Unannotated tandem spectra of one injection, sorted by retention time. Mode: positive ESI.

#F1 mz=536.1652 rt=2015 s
(149.0451,46)
(167.0556,18)
(221.0844,9)
(223.0639,10)
(239.0954,6)
(281.0515,48)
(283.2635,9)
(284.2670,12)
(299.0621,100)
(341.0180,6)
(344.9766,19)
(359.0289,15)
(415.0368,45)

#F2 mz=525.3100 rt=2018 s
(116.9995,12)
(117.9940,6)
(193.0800,6)
(194.1075,5)
(221.1912,6)
(222.1021,9)
(310.2612,4)
(325.2024,12)
(326.2137,31)
(327.1943,29)
(401.3236,15)
(402.2773,62)
(403.2532,100)
(457.4237,9)
(507.2849,19)
(508.2556,6)

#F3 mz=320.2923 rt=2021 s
(99.1081,11)
(106.9779,5)
(110.1053,4)
(134.8729,12)
(151.0579,4)
(164.0858,7)
(165.1395,4)
(177.1496,6)
(182.2301,4)
(209.0396,6)
(210.9881,5)
(236.2057,5)
(239.1460,9)
(257.0632,5)
(258.1626,10)
(262.1552,5)
(283.2723,5)
(284.2352,6)
(288.1772,6)
(292.2983,5)
(300.2652,4)
(301.3338,32)
(302.1546,100)
(303.2120,25)

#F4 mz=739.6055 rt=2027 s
(403.2740,11)
(455.3186,39)
(457.3434,45)
(463.4073,10)
(473.4312,14)
(511.4124,13)
(581.4684,11)
(591.3964,10)
(609.5825,10)
(625.5474,21)
(641.6344,53)
(651.5768,11)
(652.5109,12)
(654.1047,19)
(663.6301,16)
(665.5618,42)
(679.6311,50)
(680.6638,53)
(681.6587,20)
(693.6919,11)
(697.6002,24)
(703.6185,100)
(705.3380,15)
(707.5486,11)
(721.5333,98)
(722.4723,43)
(726.4342,16)
(728.6663,10)

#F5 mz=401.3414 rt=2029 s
(175.1297,5)
(253.2594,6)
(257.3009,5)
(271.2363,6)
(355.4388,5)
(365.3694,52)
(383.3530,100)

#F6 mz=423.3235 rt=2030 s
(140.1392,6)
(195.1662,4)
(319.2905,10)
(323.2123,4)
(333.2915,6)
(335.4066,4)
(349.3673,6)
(361.3139,6)
(363.2757,12)
(365.1914,10)
(367.2802,6)
(375.3908,4)
(377.3815,8)
(379.3199,4)
(381.2852,5)
(382.2765,27)
(387.3742,12)
(405.2899,100)
(406.1862,13)

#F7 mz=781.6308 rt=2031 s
(598.6516,7)
(599.5589,18)
(683.7601,6)
(721.4952,7)
(722.6202,52)
(723.6454,100)
(745.6266,9)
(763.6379,18)
(764.5862,6)

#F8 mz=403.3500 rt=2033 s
(175.1175,5)
(176.1081,5)
(254.2704,4)
(258.2161,5)
(272.1926,5)
(329.2497,5)
(366.3530,57)
(367.3391,33)
(384.3464,100)
(385.3630,62)
(403.3503,35)

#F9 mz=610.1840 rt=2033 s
(149.0451,16)
(167.0557,6)
(221.0846,23)
(239.0953,18)
(281.0516,11)
(285.0101,28)
(299.0622,24)
(344.9773,5)
(355.0706,100)
(400.9853,10)
(415.0369,11)
(418.9959,8)

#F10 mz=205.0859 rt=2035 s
(91.9993,36)
(121.1010,77)
(123.1173,45)
(135.1168,100)
(142.8962,33)
(149.1336,74)
(163.0125,45)
(163.0763,50)
(163.1115,50)
(172.1392,36)
(177.0908,51)
(177.1275,41)
(187.1134,58)
(188.1633,74)

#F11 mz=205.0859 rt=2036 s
(121.1361,16)
(146.9836,17)
(149.0878,100)
(159.1303,10)
(163.2029,37)
(164.0969,7)
(188.1776,22)
(197.1675,4)
(201.1525,22)

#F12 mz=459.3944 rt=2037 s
(175.0357,7)
(255.2263,9)
(269.2105,4)
(319.2949,6)
(329.2896,7)
(333.2972,7)
(339.3790,9)
(341.2131,6)
(347.2927,4)
(361.3181,5)
(363.2763,5)
(371.3573,5)
(385.2369,7)
(397.3742,5)
(399.3238,23)
(400.3898,8)
(401.2644,16)
(402.2935,8)
(403.2428,74)
(413.4398,6)
(417.4183,5)
(423.3102,12)
(424.2445,6)
(438.3183,5)
(441.3051,100)
(442.2563,50)
(450.5367,9)

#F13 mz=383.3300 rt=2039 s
(239.2166,2)
(243.1636,2)
(247.2589,2)
(253.2268,2)
(257.2335,3)
(271.2740,3)
(285.1840,3)
(309.2329,2)
(323.2509,43)
(324.2117,7)
(325.3116,2)
(327.2270,2)
(337.3740,2)
(341.3246,2)
(354.3723,11)
(355.4008,17)
(365.3246,40)
(366.2076,2)
(383.3292,100)

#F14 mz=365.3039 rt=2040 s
(123.1502,7)
(155.1018,7)
(157.0989,8)
(159.1342,5)
(161.1219,5)
(183.1393,5)
(189.1092,6)
(193.2286,5)
(199.1621,5)
(203.1161,9)
(207.1651,5)
(211.1619,8)
(225.2065,7)
(239.1870,11)
(253.2536,14)
(281.2599,5)
(283.2686,5)
(289.2615,12)
(305.2351,12)
(307.3086,11)
(309.3088,5)
(319.3063,5)
(323.3327,10)
(329.3587,38)
(337.2051,5)
(346.6629,5)
(347.2721,100)
(348.2815,9)

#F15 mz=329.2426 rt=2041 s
(137.1044,6)
(149.0754,5)
(165.0604,6)
(183.0809,6)
(187.1093,5)
(197.0750,5)
(203.1771,5)
(207.0487,14)
(209.0577,100)
(217.0917,4)
(245.1937,6)
(251.0396,17)
(252.9494,23)
(255.1671,8)
(268.2956,8)
(269.1945,5)
(271.2154,6)
(273.2117,5)
(283.1864,7)
(293.2185,4)
(299.3311,11)
(311.1767,69)
(312.2074,8)

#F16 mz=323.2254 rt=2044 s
(109.1044,10)
(111.1291,5)
(123.1212,11)
(125.1353,4)
(137.1435,9)
(151.1500,7)
(165.1306,4)
(179.1295,8)
(208.2438,5)
(209.2058,5)
(219.2140,6)
(221.1803,8)
(223.2584,5)
(239.2767,4)
(245.1184,6)
(263.2670,12)
(265.2527,11)
(267.1435,6)
(279.2576,5)
(281.3032,11)
(287.1432,17)
(295.2422,5)
(304.3465,5)
(305.2651,100)
(306.2875,4)

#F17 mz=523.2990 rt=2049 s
(117.0376,12)
(193.0600,9)
(221.0579,12)
(309.2617,8)
(325.2404,55)
(401.2460,100)
(505.4498,7)

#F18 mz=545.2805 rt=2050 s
(142.9900,14)
(355.3039,11)
(413.3309,13)
(485.2533,21)
(487.5008,19)
(489.4341,12)
(501.5193,17)
(509.3133,19)
(526.4888,24)
(527.4544,100)
(528.3519,49)

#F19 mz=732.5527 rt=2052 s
(183.9817,100)
(329.2007,7)
(330.2461,4)
(714.5682,9)
(715.5741,9)

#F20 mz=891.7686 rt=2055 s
(286.0850,5)
(490.4141,4)
(491.2746,19)
(553.4767,4)
(605.5339,4)
(606.9365,10)
(607.5905,100)
(608.4385,12)
(631.6770,4)
(685.8540,7)
(706.6140,4)
(707.7329,9)
(771.6433,7)
(794.7866,9)
(803.6552,4)
(804.7618,27)
(805.6934,16)
(812.4420,7)
(832.7533,9)
(833.5452,16)
(847.8318,6)
(848.6588,7)
(855.6871,7)
(872.9771,6)
(873.7351,54)
(874.8127,25)

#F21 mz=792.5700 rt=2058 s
(105.9961,5)
(106.9020,6)
(144.0730,5)
(146.9818,19)
(164.0078,6)
(184.0737,100)
(186.0785,8)
(326.6594,5)
(380.3970,6)
(424.0576,5)
(618.0920,6)
(651.5294,10)
(691.1646,4)

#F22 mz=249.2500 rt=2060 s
(118.1111,32)
(132.1682,100)
(231.2171,11)

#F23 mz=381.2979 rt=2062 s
(179.2301,5)
(293.3177,4)
(321.3735,17)
(323.2766,9)
(335.3941,7)
(337.2947,7)
(340.4168,5)
(345.4133,13)
(353.4146,7)
(363.3136,100)
(364.2628,14)

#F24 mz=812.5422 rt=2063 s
(184.0423,14)
(207.9359,92)
(454.3091,7)
(473.2750,5)
(605.5972,99)
(627.5861,56)
(645.5934,6)
(714.6360,48)
(725.5627,100)
(753.6428,6)
(794.5819,6)

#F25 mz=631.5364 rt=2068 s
(364.2916,6)
(476.4370,20)
(519.4354,100)
(613.5312,5)

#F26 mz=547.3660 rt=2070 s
(263.1543,5)
(327.2563,5)
(359.3852,5)
(404.3084,5)
(407.4505,4)
(419.2547,4)
(427.4052,6)
(445.3820,7)
(449.4046,5)
(459.4587,5)
(460.4913,8)
(461.5164,7)
(471.4477,5)
(472.7794,4)
(473.5273,11)
(485.4128,5)
(487.4115,19)
(488.3345,6)
(489.4630,14)
(491.4481,5)
(501.5103,5)
(502.8011,5)
(511.5383,11)
(512.4058,8)
(528.6688,16)
(529.4833,100)
(530.4335,67)

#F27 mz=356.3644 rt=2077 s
(272.1426,4)
(295.3100,35)
(296.3394,12)
(297.2269,6)
(300.3423,7)
(310.2517,9)
(320.3476,4)
(321.3532,6)
(338.3688,100)
(339.2569,33)

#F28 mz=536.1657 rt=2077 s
(117.0700,4)
(149.0451,47)
(167.0556,17)
(221.0845,8)
(223.0638,8)
(239.0953,7)
(281.0515,47)
(299.0621,100)
(341.0179,6)
(344.9768,19)
(359.0290,16)
(415.0370,44)

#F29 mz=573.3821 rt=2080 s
(270.3186,6)
(372.0475,9)
(383.4615,5)
(385.3065,9)
(403.3859,5)
(406.1778,8)
(443.3755,13)
(455.3262,6)
(469.3881,9)
(477.4758,6)
(485.4155,7)
(490.6640,15)
(497.5038,5)
(499.4392,9)
(513.5467,16)
(515.4493,32)
(517.3836,10)
(525.5278,5)
(529.4432,12)
(537.4197,16)
(538.4241,8)
(541.4822,5)
(543.4418,5)
(554.8359,22)
(555.5419,100)
(556.4485,26)
(564.2164,8)
(565.0372,9)

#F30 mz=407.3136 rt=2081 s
(123.0614,2)
(137.0619,2)
(151.1846,1)
(182.9991,5)
(276.9069,6)
(295.0682,30)
(323.3369,2)
(333.1645,3)
(334.1675,2)
(347.2644,3)
(349.3166,4)
(351.3491,2)
(361.3008,2)
(363.3422,2)
(365.4201,2)
(371.2550,4)
(388.3510,6)
(389.3244,30)
(390.2420,4)
(407.3093,100)

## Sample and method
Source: Homo sapiens
Acquired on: LTQ Orbitrap Velos
Sample: method: lipidomics, positive mode, LC-MS/MS, LTQ Orbitrap Velos; time: 0 h; extract: MPLEx chloroform/methanol, lipid phase; material: primary human airway epithelial cells; treatment: mock infection
Data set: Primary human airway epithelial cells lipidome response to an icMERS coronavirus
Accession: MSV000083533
